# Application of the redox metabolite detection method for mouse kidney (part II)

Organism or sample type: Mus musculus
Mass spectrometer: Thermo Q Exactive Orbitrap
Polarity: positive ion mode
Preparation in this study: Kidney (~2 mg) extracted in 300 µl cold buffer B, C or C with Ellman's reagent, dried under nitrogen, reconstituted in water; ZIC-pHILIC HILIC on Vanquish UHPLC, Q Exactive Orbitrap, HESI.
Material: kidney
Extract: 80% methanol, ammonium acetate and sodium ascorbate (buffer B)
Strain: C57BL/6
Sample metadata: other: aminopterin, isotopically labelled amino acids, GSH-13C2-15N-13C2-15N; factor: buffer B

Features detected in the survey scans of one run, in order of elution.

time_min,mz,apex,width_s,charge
8.31,499.109,1.3e5,21,-
8.31,330.008,1.3e5,155,-
8.31,115.964,1.1e5,39,-
8.31,189.094,9.5e4,16,-
8.31,385.069,9.0e4,18,-
8.31,305.134,8.5e4,15,-
8.31,83.049,7.9e4,15,-
8.31,164.092,7.8e4,21,-
8.31,139.050,7.3e4,42,-
8.31,192.087,7.1e4,12,-
8.31,113.060,7.0e4,37,-
8.31,357.213,6.8e4,19,-
8.31,253.180,6.4e4,16,-
8.31,332.075,5.7e4,10,-
8.31,172.097,5.7e4,37,-
8.31,421.085,5.4e4,9,-
8.31,99.044,5.4e4,9,-
8.31,168.123,5.1e4,16,-
8.31,121.966,5.0e4,9,-
8.31,156.138,4.9e4,33,-
8.31,265.180,4.3e4,16,-
8.31,532.385,4.2e4,16,-
8.34,387.135,4.3e5,15,1
8.34,111.044,2.4e5,16,-
8.34,176.092,2.2e5,16,-
8.34,290.135,1.9e5,15,-
8.34,239.044,1.2e5,19,-
8.34,286.063,1.2e5,19,-
8.34,498.111,6.4e4,10,-
8.34,379.052,5.8e4,19,-
8.34,117.066,5.4e4,28,-
8.34,208.086,4.9e4,10,-
8.34,142.086,4.7e4,10,-
8.34,186.185,4.2e4,24,-
8.36,262.060,1.2e5,19,-
8.36,223.040,1.1e5,30,-
8.36,205.050,9.9e4,9,-
8.36,422.106,7.1e4,18,-
8.36,233.175,6.0e4,37,-
8.36,234.185,5.9e4,37,-
8.36,117.139,5.0e4,33,-
8.36,251.039,5.0e4,13,-
8.39,403.112,5.2e5,15,1
8.39,228.144,4.1e5,22,-
8.39,373.151,3.6e5,15,-
8.39,205.145,1.8e5,18,-
8.39,209.083,1.4e5,19,-
8.39,205.084,1.2e5,33,-
8.39,293.099,1.2e5,12,-
8.39,183.078,1.0e5,34,-
8.39,389.240,9.6e4,15,-
8.39,409.129,8.5e4,13,-
8.39,265.127,5.6e4,12,-
8.39,244.191,5.5e4,33,-
8.39,117.055,4.9e4,15,-
8.39,185.154,4.5e4,30,-
8.41,406.132,4.4e5,30,1
8.41,184.090,3.4e5,19,1
8.41,322.107,2.8e5,15,-
8.41,246.082,2.5e5,19,-
8.41,291.155,2.2e5,19,-
8.41,425.094,2.0e5,15,-
8.41,409.117,1.6e5,16,-
8.41,378.151,1.5e5,15,-
8.41,384.150,1.1e5,21,-
8.41,274.092,9.9e4,18,-
8.41,308.122,8.9e4,18,-
8.41,432.093,7.5e4,13,-
8.41,169.134,7.4e4,37,-
8.41,232.169,6.9e4,30,-
8.41,447.076,6.8e4,13,-
8.41,461.071,5.5e4,10,-
8.41,218.102,5.2e4,13,-
8.41,249.032,5.1e4,10,-
8.41,312.117,5.0e4,12,-
8.41,521.090,4.6e4,12,-
8.41,193.122,4.5e4,15,-
8.41,145.986,4.5e4,27,-
8.44,227.050,3.1e5,18,-
8.44,332.118,2.9e5,25,-
8.44,261.026,1.1e5,19,-
8.44,204.992,1.0e5,13,-
8.44,222.045,8.7e4,24,-
8.44,545.888,7.8e4,13,3
8.44,400.133,6.4e4,12,-
8.44,229.129,5.1e4,13,-
8.44,145.170,4.9e4,19,-
8.44,117.960,4.3e4,25,-
8.46,416.156,1.8e5,25,-
8.46,245.048,1.1e5,21,-
8.46,222.097,5.4e4,15,-
8.46,192.168,5.2e4,37,-
8.46,283.007,5.0e4,9,-
8.46,261.181,4.8e4,7,-
8.46,371.102,4.5e4,16,-
8.46,545.461,3.9e4,18,-
8.49,263.111,2.6e5,13,-
8.49,188.176,1.2e5,45,-
8.49,731.388,1.1e5,7,-
8.49,206.067,8.6e4,25,-
8.49,208.191,8.3e4,40,-
8.49,242.127,7.3e4,16,-
8.49,299.135,6.9e4,15,-
8.49,225.196,4.7e4,18,-
8.49,129.139,4.2e4,10,-
8.49,177.055,3.8e4,12,-
8.51,174.087,5.5e5,21,1
8.51,176.128,4.7e5,15,-
8.51,370.172,1.8e5,13,-
8.51,393.117,1.2e5,16,-
8.51,212.103,1.0e5,13,-
8.51,361.208,9.6e4,15,-
8.51,144.927,9.0e4,21,-
8.51,244.129,8.8e4,15,-
8.51,454.192,7.2e4,13,-
8.51,281.054,7.1e4,10,-
8.51,258.118,5.7e4,13,-
8.51,457.158,5.7e4,24,-
8.51,250.086,4.6e4,31,-
8.51,222.085,4.5e4,13,-
8.54,185.590,1.5e5,12,-
8.54,146.081,1.1e5,22,-
8.54,320.170,1.0e5,15,-
8.54,279.047,8.3e4,21,-
8.54,178.071,6.6e4,21,-
8.54,141.999,6.0e4,19,-
8.54,223.081,4.8e4,9,-
8.54,285.093,4.6e4,12,-
8.56,310.113,1.9e5,15,-
8.56,265.077,7.4e4,10,-
8.56,239.114,5.9e4,16,-
8.56,153.127,4.3e4,34,-
8.56,399.147,4.3e4,7,-
8.59,128.953,2.7e5,25,-
8.59,219.098,9.9e4,24,-
8.59,157.122,6.3e4,36,-
8.59,292.102,5.7e4,16,-
8.59,141.051,5.4e4,34,-
8.59,939.639,4.0e4,10,-
8.59,117.102,3.9e4,9,-
8.61,187.108,2.7e5,16,-
8.61,148.060,2.1e5,18,-
8.61,275.160,1.2e5,19,-
8.61,332.095,9.1e4,16,-
8.61,177.069,8.2e4,16,-
8.61,940.068,6.0e4,10,-
8.61,243.074,5.6e4,10,-
8.61,415.043,4.1e4,10,-
8.64,227.100,2.8e5,15,-
8.64,241.029,1.1e5,15,-
8.64,193.095,7.9e4,13,-
8.64,148.043,6.7e4,13,-
8.64,219.047,6.1e4,12,-
8.64,174.076,5.5e4,10,-
8.64,203.041,4.5e4,9,-
8.64,100.024,4.5e4,15,-
8.64,109.101,4.2e4,6,-
8.66,102.055,3.6e5,10,-
8.66,213.085,1.9e5,13,-
8.66,247.140,1.7e5,15,-
8.66,538.174,8.1e4,15,-
8.66,216.067,6.5e4,27,-
8.69,349.118,2.5e5,22,-
8.69,338.182,2.4e5,13,-
8.69,397.132,2.0e5,10,-
8.69,232.043,9.5e4,16,-
8.69,414.141,9.0e4,9,-
8.69,244.079,7.2e4,10,-
8.69,275.087,6.7e4,21,-
8.69,342.127,5.8e4,7,-
8.69,101.107,5.8e4,25,-
8.69,142.047,5.5e4,6,-
8.69,73.065,4.1e4,7,-
8.69,464.144,3.9e4,12,-
8.71,229.118,4.6e5,65,-
8.71,250.051,3.2e5,40,-
8.71,74.060,2.8e5,16,-
8.71,822.561,2.6e5,10,-
8.71,164.029,1.9e5,13,-
8.71,320.145,1.8e5,13,-
8.71,143.019,1.7e5,16,-
8.71,306.030,1.6e5,10,-
8.71,710.096,1.5e5,9,-
8.71,335.095,1.4e5,7,-
8.71,822.310,1.3e5,24,-
8.71,351.126,1.3e5,13,-
8.71,303.155,1.2e5,16,-
8.71,399.081,9.7e4,9,-
8.71,390.106,9.0e4,7,-
8.71,731.499,7.4e4,18,-
8.71,379.121,6.8e4,9,-
8.71,403.014,5.5e4,10,-
8.71,246.181,5.4e4,10,-
8.74,688.115,4.9e5,10,-
8.74,187.070,4.0e5,10,-
8.74,391.102,3.6e5,12,-
8.74,302.071,3.5e5,19,-
8.74,213.098,3.4e5,56,-
8.74,157.074,3.1e5,7,-
8.74,388.173,3.0e5,10,-
8.74,180.087,2.6e5,18,-
8.74,333.570,2.5e5,10,-
8.74,164.085,1.9e5,10,-
8.74,180.978,1.7e5,15,-
8.74,888.816,1.2e5,10,-
8.74,323.000,1.1e5,10,-
8.74,822.936,1.0e5,10,-
8.74,177.051,9.6e4,6,-
8.74,236.073,9.2e4,18,-
8.74,187.035,8.5e4,10,-
8.74,124.024,7.9e4,9,-
8.74,301.075,7.6e4,13,-
8.74,212.113,7.6e4,9,-
8.74,226.097,7.6e4,43,-
8.74,196.133,7.4e4,39,-
8.74,281.030,6.1e4,10,-
8.76,154.059,3.9e5,9,-
8.76,118.079,3.3e5,12,-
8.76,123.040,2.2e5,59,-
8.76,290.135,2.2e5,10,-
8.76,386.146,1.5e5,9,-
8.76,169.122,8.9e4,43,-
8.76,74.014,7.4e4,7,-
8.76,74.013,6.8e4,6,-
8.78,253.023,4.4e5,10,-
8.78,268.051,3.6e5,7,-
8.81,384.066,5.2e5,7,-
8.81,344.147,4.8e5,12,-
8.81,468.142,4.2e5,7,-
8.81,221.018,3.6e5,9,-
8.81,491.180,3.4e5,7,-
8.81,195.102,1.9e5,168,-
8.83,405.635,4.7e5,9,-
8.86,822.686,5.0e5,10,-
8.86,731.275,2.6e5,6,-
8.86,72.056,2.5e5,6,-
8.88,97.991,3.7e5,44,-
8.88,152.128,3.0e5,15,-
8.88,86.060,2.0e5,13,-
8.93,772.316,5.2e5,7,-
8.93,149.023,4.1e5,69,-
8.96,71.072,5.2e5,15,-
8.96,87.055,2.9e5,23,-
8.98,115.050,5.0e5,18,-
9.00,361.165,3.7e5,10,-
9.00,91.769,2.8e5,22,-
9.03,127.020,5.5e5,20,-
9.03,479.140,3.7e5,12,-
9.05,530.122,3.7e5,13,-
9.08,633.153,4.6e5,15,-
9.08,100.112,2.9e5,26,-
9.13,97.028,3.8e5,6,-
9.17,235.042,2.8e5,10,-
9.20,426.048,5.3e5,15,-
9.20,626.080,5.1e5,10,-
9.20,775.074,1.6e5,9,-
9.22,914.146,3.6e5,12,1
9.22,520.084,2.6e5,9,-
9.22,204.995,2.1e5,13,-
9.22,112.023,1.5e5,9,-
9.22,137.065,1.4e5,9,-
9.22,364.080,1.2e5,9,-
9.22,531.576,9.5e4,7,-
9.25,582.591,3.7e5,9,-
9.25,345.078,3.6e5,12,-
9.25,379.238,1.9e5,206,-
9.25,336.119,1.7e5,13,-
9.25,734.569,1.6e5,60,-
9.25,115.964,8.9e4,19,-
9.27,101.071,4.9e5,15,-
9.27,147.124,1.8e5,12,-
9.27,384.548,1.8e5,9,-
9.27,822.434,1.6e5,10,-
9.27,349.117,1.5e5,19,-
9.27,141.051,8.3e4,24,-
9.27,158.118,7.3e4,28,-
9.30,428.037,2.7e5,13,-
9.30,131.047,2.3e5,10,-
9.30,447.347,1.8e5,10,-
9.30,301.114,1.7e5,12,-
9.30,172.060,1.5e5,15,-
9.30,82.014,1.4e5,46,-
9.30,360.362,9.5e4,55,-
9.30,203.184,8.8e4,16,-
9.32,147.071,4.3e5,9,-
9.32,811.112,3.5e5,10,-
9.32,130.056,3.2e5,6,-
9.32,170.092,2.8e5,38,-
9.32,936.126,2.0e5,9,-
9.32,247.129,1.2e5,12,-
9.32,307.150,1.2e5,15,-
9.32,126.091,8.7e4,12,-
9.32,155.118,8.2e4,19,-
9.32,116.034,7.8e4,9,-
9.32,690.113,7.0e4,7,-
9.32,196.133,7.0e4,13,-
9.32,160.133,5.6e4,13,-
9.35,102.128,3.2e5,73,-
9.35,123.040,3.0e5,455,-
9.35,130.045,2.4e5,9,-
9.35,225.123,2.2e5,15,-
9.35,833.094,1.3e5,6,-
9.35,195.032,9.8e4,9,-
9.35,143.118,9.1e4,12,-
9.35,239.149,6.8e4,16,-
9.37,169.986,3.0e5,16,-
9.37,332.331,2.4e5,63,-
9.37,267.097,1.8e5,13,-
9.37,185.032,1.6e5,12,-
9.37,235.128,1.3e5,12,-
9.37,298.956,1.0e5,12,-
9.37,464.373,9.5e4,21,-
9.37,212.053,9.4e4,6,-
9.37,404.168,7.9e4,19,-
9.40,155.043,3.7e5,12,-
9.40,173.092,3.2e5,16,-
9.40,277.139,3.0e5,15,-
9.40,272.171,2.7e5,12,-
9.40,255.095,1.7e5,15,-
9.40,212.100,1.7e5,7,-
9.40,291.155,1.6e5,18,-
9.40,221.113,1.3e5,15,-
9.40,72.081,1.1e5,38,-
9.40,132.102,1.1e5,18,-
9.40,276.155,1.1e5,12,-
9.40,144.138,9.7e4,57,-
9.40,304.175,8.6e4,21,-
9.40,329.192,8.5e4,15,-
9.40,240.142,8.4e4,9,-
9.40,278.125,7.8e4,7,-
9.40,888.814,7.4e4,10,-
9.40,109.101,6.7e4,9,-
9.40,460.194,6.3e4,6,-
9.40,280.162,5.8e4,22,-
9.42,230.113,5.2e5,13,-
9.42,186.087,3.9e5,13,-
9.42,146.165,3.8e5,44,-
9.42,342.141,2.8e5,15,-
9.42,365.105,2.2e5,15,-
9.42,477.070,2.1e5,12,-
9.42,339.264,1.5e5,21,-
9.42,348.089,1.5e5,13,-
9.42,290.087,1.4e5,12,-
9.42,237.196,1.1e5,94,-
9.42,471.053,1.0e5,6,-
9.42,433.106,9.3e4,13,-
9.42,127.087,9.2e4,16,-
9.42,244.165,9.0e4,24,-
9.42,242.113,9.0e4,10,-
9.42,192.138,8.4e4,19,-
9.42,294.227,7.5e4,19,-
9.42,271.069,6.2e4,6,-
9.42,278.269,5.8e4,7,-
9.42,264.127,5.6e4,13,-
9.42,131.118,5.5e4,13,-
9.44,110.071,9.1e4,31,-
9.44,177.148,6.3e4,10,-
9.44,231.134,5.9e4,10,-
9.44,128.953,5.6e4,6,-
9.47,269.113,4.2e5,13,1
9.47,346.038,2.1e5,10,-
9.47,356.156,1.9e5,13,-
9.47,308.120,1.4e5,13,-
9.47,382.077,1.2e5,12,-
9.47,205.068,9.5e4,18,-
9.47,160.120,8.1e4,60,-
9.47,177.091,7.1e4,19,-
9.47,250.188,6.4e4,16,-
9.47,163.072,5.4e4,10,-
9.47,169.133,5.0e4,6,-
9.49,326.108,4.9e5,15,-
9.49,653.122,2.3e5,9,-
9.49,288.074,1.9e5,16,-
9.49,364.010,1.7e5,10,-
9.49,157.080,1.5e5,31,-
9.49,587.176,1.5e5,15,-
9.49,228.098,1.4e5,10,-
9.49,172.116,1.3e5,155,-
9.49,436.342,8.7e4,13,-
9.49,541.161,8.1e4,15,-
9.49,291.064,7.7e4,12,-
9.49,192.168,7.5e4,22,-
9.49,232.169,6.5e4,12,-
9.49,611.184,6.2e4,16,-
9.49,392.034,6.2e4,7,-
9.49,167.107,6.0e4,18,-
9.52,345.127,4.7e5,19,-
9.52,659.140,4.2e5,10,1
9.52,233.059,2.9e5,12,-
9.52,519.179,2.9e5,15,1
9.52,386.068,2.1e5,15,-
9.52,168.044,2.0e5,16,-
9.52,162.022,1.7e5,16,-
9.52,77.022,1.4e5,16,-
9.52,731.165,1.2e5,12,-
9.52,408.050,1.2e5,13,-
9.52,333.077,1.0e5,13,-
9.52,245.059,1.0e5,15,-
9.52,372.151,9.9e4,12,-
9.52,311.164,9.8e4,21,-
